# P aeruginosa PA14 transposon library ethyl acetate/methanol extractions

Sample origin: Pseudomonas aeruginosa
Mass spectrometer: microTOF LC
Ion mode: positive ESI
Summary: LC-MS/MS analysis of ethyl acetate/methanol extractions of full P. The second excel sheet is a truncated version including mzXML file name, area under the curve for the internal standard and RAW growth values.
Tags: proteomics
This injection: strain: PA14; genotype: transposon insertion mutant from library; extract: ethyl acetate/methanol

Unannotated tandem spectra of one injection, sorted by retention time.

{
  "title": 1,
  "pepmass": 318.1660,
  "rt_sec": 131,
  "mz": [70.0609,102.0899,103.0507,120.0794,125.0683,130.0820,147.1122,181.0944,227.1204,228.1162,244.1629,260.0526,300.1657,301.1739],
  "intensity": [20,14,14,35,29,18,16,43,47,15,29,16,100,31]
}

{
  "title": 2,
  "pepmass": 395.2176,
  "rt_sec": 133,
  "mz": [70.0619,88.0359,110.0728,155.0922,176.0822,187.0669,191.1109,210.1059,217.1177,249.1052,259.1182,266.1287,267.1273,346.1396],
  "intensity": [13,13,100,73,29,13,13,18,39,25,13,56,18,20]
}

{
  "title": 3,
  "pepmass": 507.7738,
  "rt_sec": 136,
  "mz": [183.1500,191.0786,208.1060,217.1169,235.1163,266.1278,272.1342,314.1708,327.1468,345.1601,346.1518,363.1812,473.2197,474.2137],
  "intensity": [16,15,29,100,21,26,21,46,21,28,39,41,36,29]
}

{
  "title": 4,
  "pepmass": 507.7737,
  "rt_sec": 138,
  "mz": [70.0611,110.0697,191.0838,208.1062,217.1191,266.1228,314.1694,328.1442,345.1620,346.1555,363.1797,473.2214,474.2076,491.2211],
  "intensity": [22,18,24,22,100,36,78,21,29,39,36,20,36,28]
}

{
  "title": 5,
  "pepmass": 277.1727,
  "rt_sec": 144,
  "mz": [70.0635,86.0960,98.0605,115.0896,130.0517,147.0693,154.1098,165.1362,169.1340,183.1489,208.1796,211.1453,227.1022,244.1267],
  "intensity": [17,38,20,11,22,22,10,20,27,100,10,45,23,45]
}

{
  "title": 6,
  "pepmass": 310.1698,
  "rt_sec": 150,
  "mz": [70.0629,84.0792,98.0606,104.0494,120.0833,121.0877,129.1048,147.1123,209.1283,217.1320,226.1616,227.1431,244.1654,300.1746],
  "intensity": [25,20,16,20,18,10,20,68,18,100,16,12,77,12]
}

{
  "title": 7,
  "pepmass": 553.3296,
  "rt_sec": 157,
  "mz": [70.0621,167.0750,184.1091,211.1468,212.1037,229.1541,230.1527,239.1348,267.1314,309.1483,325.1906,326.1753,343.2021,440.2523],
  "intensity": [15,13,9,12,17,100,18,14,14,21,16,14,10,11]
}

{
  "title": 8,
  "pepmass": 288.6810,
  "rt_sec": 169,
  "mz": [110.0705,116.0695,138.0714,158.0549,175.0864,176.1169,178.1337,179.1349,188.1235,206.1291,223.1557,224.1601,251.1458,267.9551],
  "intensity": [100,14,7,4,5,5,37,8,4,4,36,6,9,6]
}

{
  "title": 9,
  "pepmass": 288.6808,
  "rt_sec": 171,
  "mz": [70.0629,110.0708,111.0647,116.0750,123.1159,154.0577,178.1333,179.1350,223.1560,224.1576,233.1669,234.1346,249.1407,251.1505],
  "intensity": [21,100,9,16,8,7,53,18,74,12,7,8,9,21]
}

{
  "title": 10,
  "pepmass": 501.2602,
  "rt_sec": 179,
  "mz": [120.0810,136.0730,155.0831,183.1420,204.1377,213.0878,217.1268,230.1151,233.1275,245.1288,252.1338,261.1234,337.2282,408.1873],
  "intensity": [20,30,41,31,19,33,22,100,30,24,35,31,28,20]
}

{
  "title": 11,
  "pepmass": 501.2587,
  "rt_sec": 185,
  "mz": [120.0829,155.0801,183.1478,213.0897,217.1330,230.1127,233.1294,239.1225,245.1269,247.1367,252.1319,337.2179,390.1711,399.2164],
  "intensity": [15,44,35,17,15,100,45,12,16,16,38,52,28,15]
}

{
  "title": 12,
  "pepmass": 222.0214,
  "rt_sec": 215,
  "mz": [117.1086,125.0399,129.0414,130.0353,136.9947,143.0510,152.0563,153.0424,159.0258,170.0622,176.0236,179.0596,197.0680,207.0556],
  "intensity": [9,6,7,5,8,5,7,8,5,16,4,100,9,86]
}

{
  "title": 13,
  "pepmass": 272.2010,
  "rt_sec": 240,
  "mz": [105.0480,130.0427,150.0571,159.0660,172.0757,173.0827,184.0731,185.0808,198.0874,200.1020,214.0792,229.1453,270.1833,272.2027],
  "intensity": [8,8,10,26,14,10,38,8,9,7,10,9,64,100]
}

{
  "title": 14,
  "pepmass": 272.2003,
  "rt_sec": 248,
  "mz": [159.0697,160.0752,168.0816,169.0747,172.0705,173.0854,175.0593,184.0771,185.0842,198.0981,199.0933,200.0665,270.1862,272.1984],
  "intensity": [18,11,11,4,21,4,5,20,18,3,5,4,39,100]
}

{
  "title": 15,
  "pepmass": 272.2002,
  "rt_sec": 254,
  "mz": [132.0464,159.0676,160.0762,168.0847,172.0751,173.0812,175.0634,184.0766,185.0787,186.0915,188.0652,200.1222,270.1854,272.2036],
  "intensity": [5,70,7,6,22,10,7,30,33,17,7,5,35,100]
}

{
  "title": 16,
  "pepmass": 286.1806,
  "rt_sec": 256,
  "mz": [132.0419,159.0698,160.0726,162.0545,172.0769,175.0610,183.0573,184.0747,185.0792,186.0600,198.0903,199.0981,241.1427,286.1797],
  "intensity": [16,54,18,18,30,15,18,42,15,37,56,17,15,100]
}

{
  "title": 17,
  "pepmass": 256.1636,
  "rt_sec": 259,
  "mz": [134.0640,146.0546,147.0663,159.0683,161.0502,168.0872,172.0780,175.0624,183.0613,184.0757,185.0816,186.0534,188.0713,202.0817],
  "intensity": [21,66,15,38,19,17,64,78,16,43,22,100,16,23]
}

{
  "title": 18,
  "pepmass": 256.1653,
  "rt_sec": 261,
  "mz": [130.0647,146.0604,147.0615,158.0791,159.0650,160.1132,175.0577,184.0779,185.0788,186.0526,188.0652,190.0872,202.0869,256.1667],
  "intensity": [20,100,24,19,46,19,98,60,81,100,20,18,22,66]
}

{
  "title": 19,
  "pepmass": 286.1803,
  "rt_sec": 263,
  "mz": [158.0625,159.0678,162.0557,172.0753,175.0616,183.0702,184.0771,185.0801,186.0554,188.0696,198.0936,240.1389,284.1975,286.1803],
  "intensity": [25,22,16,18,20,20,50,13,10,13,39,12,10,100]
}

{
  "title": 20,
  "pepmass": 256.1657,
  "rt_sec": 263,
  "mz": [118.0674,130.0609,146.0606,158.0630,159.0682,168.0817,172.0773,174.0560,175.0641,185.0800,186.0508,188.0651,200.0691,256.1684],
  "intensity": [21,21,69,22,90,21,53,24,100,21,92,42,32,31]
}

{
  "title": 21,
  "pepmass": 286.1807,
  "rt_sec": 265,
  "mz": [156.0771,158.0597,159.0652,162.0577,172.0759,175.0595,183.0625,184.0736,185.0842,186.0635,188.0689,198.0902,212.1137,286.1778],
  "intensity": [6,16,36,14,13,24,8,44,16,14,7,53,9,100]
}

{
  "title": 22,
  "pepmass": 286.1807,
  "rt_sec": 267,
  "mz": [158.0597,159.0664,160.0695,162.0542,172.0757,174.0545,175.0612,176.0674,184.0752,185.0820,186.0755,188.0735,198.0903,286.1821],
  "intensity": [19,53,10,13,22,11,20,12,44,16,11,17,68,100]
}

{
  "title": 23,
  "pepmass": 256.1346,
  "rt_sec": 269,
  "mz": [146.0607,159.0661,168.0642,172.0715,175.0662,186.0547,187.0573,188.0751,199.0574,200.0823,201.0679,202.0814,212.1065,214.0884],
  "intensity": [17,12,15,32,43,100,12,17,11,12,13,16,13,13]
}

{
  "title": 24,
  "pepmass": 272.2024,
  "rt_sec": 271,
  "mz": [158.0565,159.0680,160.0698,168.0812,172.0760,173.0798,184.0755,185.0812,186.0896,188.0709,198.0892,199.0929,270.1850,272.2008],
  "intensity": [1,44,6,5,19,6,24,12,7,1,4,2,44,100]
}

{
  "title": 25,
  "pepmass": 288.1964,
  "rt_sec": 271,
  "mz": [130.0631,158.0610,159.0676,160.0693,162.0581,172.0759,175.0622,183.0669,184.0756,185.0787,186.0889,198.0904,286.1772,288.1960],
  "intensity": [5,10,53,6,5,15,16,11,17,6,17,20,26,100]
}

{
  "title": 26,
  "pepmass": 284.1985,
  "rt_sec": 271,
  "mz": [146.0654,158.0567,159.0652,162.0493,172.0761,175.0590,183.0642,184.0745,185.0821,186.0611,196.0741,198.0906,199.0991,212.1066],
  "intensity": [28,39,58,28,52,31,29,100,30,33,19,76,22,21]
}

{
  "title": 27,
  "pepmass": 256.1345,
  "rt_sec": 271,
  "mz": [146.0580,154.0657,159.0663,174.0674,175.0637,182.0621,185.0848,186.0553,188.0711,189.0777,197.0840,199.0641,202.0906,226.0873],
  "intensity": [15,6,8,8,20,6,7,100,17,7,7,7,16,7]
}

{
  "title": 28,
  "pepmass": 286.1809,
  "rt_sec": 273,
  "mz": [158.0596,159.0672,160.0752,162.0541,172.0764,175.0622,183.0655,184.0747,185.0809,186.0881,198.0897,199.0950,240.1402,286.1803],
  "intensity": [21,79,12,28,30,16,14,49,19,30,56,11,13,100]
}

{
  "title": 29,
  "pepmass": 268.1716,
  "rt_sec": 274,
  "mz": [158.0642,159.0685,160.0696,168.0805,169.0832,172.0758,173.0830,184.0761,185.0833,186.0872,198.0901,199.0985,200.1022,212.1036],
  "intensity": [3,43,3,12,5,27,4,100,64,15,19,6,3,3]
}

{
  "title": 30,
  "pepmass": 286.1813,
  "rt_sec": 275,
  "mz": [158.0591,159.0687,162.0531,172.0746,175.0610,176.0684,183.0668,184.0754,185.0814,186.0883,198.0917,199.0979,226.1216,286.1800],
  "intensity": [16,69,30,19,33,10,17,40,14,29,42,11,11,100]
}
